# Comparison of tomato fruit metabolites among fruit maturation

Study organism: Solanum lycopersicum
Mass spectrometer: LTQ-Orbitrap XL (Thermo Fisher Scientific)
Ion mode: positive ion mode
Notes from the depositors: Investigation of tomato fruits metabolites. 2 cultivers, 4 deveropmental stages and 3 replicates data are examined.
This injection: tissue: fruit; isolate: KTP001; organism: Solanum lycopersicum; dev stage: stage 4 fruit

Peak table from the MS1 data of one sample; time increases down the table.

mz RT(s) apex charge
199.297 1883 1.2e5 -
327.079 1883 1.1e5 -
190.047 1883 6.4e4 -
190.055 1883 5.9e4 -
190.072 1883 5.8e4 -
874.791 1883 5.6e4 -
378.043 1883 5.5e4 -
578.019 1883 5.4e4 -
190.064 1883 5.3e4 -
578.008 1883 5.3e4 -
190.074 1883 5.2e4 -
534.937 1883 5.0e4 -
190.077 1883 5.0e4 -
578.038 1883 4.8e4 -
578.168 1883 4.3e4 -
190.082 1883 4.3e4 -
381.035 1885 1.5e5 -
578.184 1885 9.1e4 -
577.994 1885 5.8e4 -
190.067 1885 5.8e4 -
874.991 1885 4.3e4 -
195.123 1885 4.0e4 -
1092.736 1887 5.7e5 -
611.287 1887 1.5e5 -
625.276 1887 9.0e4 -
811.919 1887 8.8e4 -
190.058 1887 6.1e4 -
121.443 1887 6.0e4 -
269.175 1887 4.1e4 -
577.954 1888 6.6e4 3
312.998 1888 4.7e4 -
577.933 1888 4.2e4 -
195.088 1890 3.2e5 1
578.102 1890 6.6e4 -
190.050 1890 5.3e4 -
190.058 1890 4.8e4 -
190.081 1890 4.4e4 -
472.246 1890 4.0e4 -
327.083 1892 6.2e4 -
1101.696 1893 7.0e4 -
327.072 1895 5.3e4 -
127.039 1897 2.0e5 -
578.044 1897 5.7e4 -
578.028 1897 5.2e4 -
206.081 1897 4.0e4 -
110.020 1897 4.0e4 -
1107.493 1899 8.5e4 -
282.021 1899 6.7e4 -
199.298 1900 1.0e5 -
327.097 1900 8.0e4 -
1107.242 1900 7.9e4 1
213.149 1900 5.6e4 -
1107.993 1902 4.2e4 -
578.280 1902 4.1e4 -
578.359 1909 5.1e4 -
158.003 1911 3.2e5 1
578.417 1911 4.8e4 -
243.123 1911 4.3e4 -
147.031 1913 7.2e4 -
113.060 1913 6.1e4 -
325.201 1913 4.0e4 -
327.085 1915 7.8e4 -
199.299 1918 7.5e4 -
578.234 1918 4.5e4 -
235.184 1920 1.2e5 -
235.176 1920 8.5e4 -
578.301 1920 4.1e4 -
171.149 1923 3.9e5 -
122.096 1923 2.0e5 -
578.099 1927 4.7e4 -
127.039 1932 2.1e5 -
577.871 1934 4.1e4 -
235.184 1943 7.8e4 -
578.119 1943 4.5e4 -
125.986 1946 9.5e4 -
288.180 1946 4.9e4 -
327.074 1948 5.8e4 -
362.217 1949 4.5e4 -
577.741 1951 4.6e4 -
327.090 1958 5.4e4 -
577.780 1958 4.8e4 -
332.207 1962 5.0e4 -
578.006 1965 4.5e4 -
175.148 1967 4.7e4 -
199.303 1969 5.0e4 -
273.254 1972 9.3e4 -
211.169 1972 4.7e4 -
199.300 1974 7.6e4 -
327.078 1974 6.2e4 -
193.159 1974 4.0e4 -
327.083 1975 4.1e4 -
283.154 1977 4.2e4 -
376.233 1977 4.2e4 -
235.187 1984 4.0e4 -
327.104 1986 4.8e4 -
199.301 1987 6.4e4 -
578.071 1992 4.0e4 -
625.255 1994 6.6e4 1
327.091 1994 4.9e4 -
235.177 1996 6.6e4 -
235.185 1998 5.5e4 -
578.024 2000 4.7e4 -
199.299 2003 6.3e4 -
327.086 2003 5.7e4 -
327.105 2005 5.6e4 -
577.862 2007 4.9e4 3
364.233 2007 4.7e4 -
182.985 2008 7.9e4 -
199.301 2016 7.3e4 -
327.090 2017 4.7e4 -
578.080 2019 4.0e4 -
327.101 2023 5.7e4 -
295.274 2024 7.4e4 -
334.222 2026 4.7e4 -
306.191 2035 4.6e4 -
126.055 2037 8.8e4 -
327.098 2039 5.8e4 -
346.222 2039 5.4e4 -
235.185 2040 7.4e4 -
327.111 2042 5.6e4 -
102.055 2046 3.1e5 -
199.300 2046 6.8e4 -
327.107 2049 4.7e4 -
290.196 2049 4.5e4 -
327.096 2055 6.4e4 -
235.185 2055 4.3e4 -
578.263 2060 4.0e4 1
327.092 2066 6.0e4 -
199.304 2068 6.8e4 -
578.220 2074 4.5e4 -
199.302 2077 7.5e4 -
578.086 2077 5.3e4 -
327.109 2077 5.2e4 -
578.032 2077 4.2e4 -
327.119 2077 4.2e4 -
624.323 2093 4.2e4 -
327.093 2098 6.4e4 -
199.299 2098 6.3e4 -
301.285 2098 6.0e4 -
235.184 2101 8.8e4 -
327.097 2101 5.2e4 -
404.264 2105 4.2e4 -
199.300 2119 6.4e4 -
577.915 2123 4.4e4 -
327.111 2124 5.1e4 -
235.175 2126 5.8e4 -
145.050 2133 2.5e5 -
762.211 2133 1.0e5 1
404.207 2135 4.8e5 1
105.070 2135 8.9e4 -
474.249 2135 4.4e4 1
578.004 2137 4.1e4 -
577.826 2140 5.0e4 -
577.841 2140 4.3e4 -
235.184 2145 8.3e4 -
327.078 2149 4.6e4 -
199.296 2156 6.5e4 -
327.084 2156 5.1e4 -
327.090 2159 5.0e4 -
578.013 2163 4.1e4 -
235.177 2165 7.5e4 -
199.301 2165 5.6e4 -
171.149 2166 3.4e5 -
583.255 2166 5.5e4 -
199.300 2186 5.3e4 -
327.107 2188 6.2e4 -
199.299 2191 6.3e4 -
327.112 2193 4.7e4 -
578.187 2193 4.5e4 -
327.099 2198 4.1e4 -
327.113 2207 5.1e4 -
577.907 2209 4.3e4 -
235.184 2216 6.0e4 -
420.259 2220 4.0e4 -
327.121 2221 4.8e4 -
199.303 2223 5.4e4 -
390.249 2223 4.0e4 -
578.089 2234 4.3e4 -
199.300 2237 7.1e4 -
578.132 2237 4.1e4 -
583.255 2239 4.9e4 1
235.174 2239 4.4e4 -
577.952 2241 5.1e4 -
327.128 2244 5.9e4 -
235.175 2246 4.8e4 -
327.122 2248 5.2e4 -
327.112 2253 5.4e4 -
235.184 2255 8.8e4 -
235.177 2257 6.7e4 -
130.008 2267 5.1e4 -
327.128 2269 4.5e4 -
578.091 2269 4.1e4 -
235.185 2274 6.0e4 -
102.055 2279 2.6e5 -
199.305 2279 4.8e4 -
327.094 2283 6.0e4 -
583.255 2287 4.3e4 -
199.302 2288 6.9e4 -
578.273 2288 4.0e4 -
235.186 2288 4.0e4 -
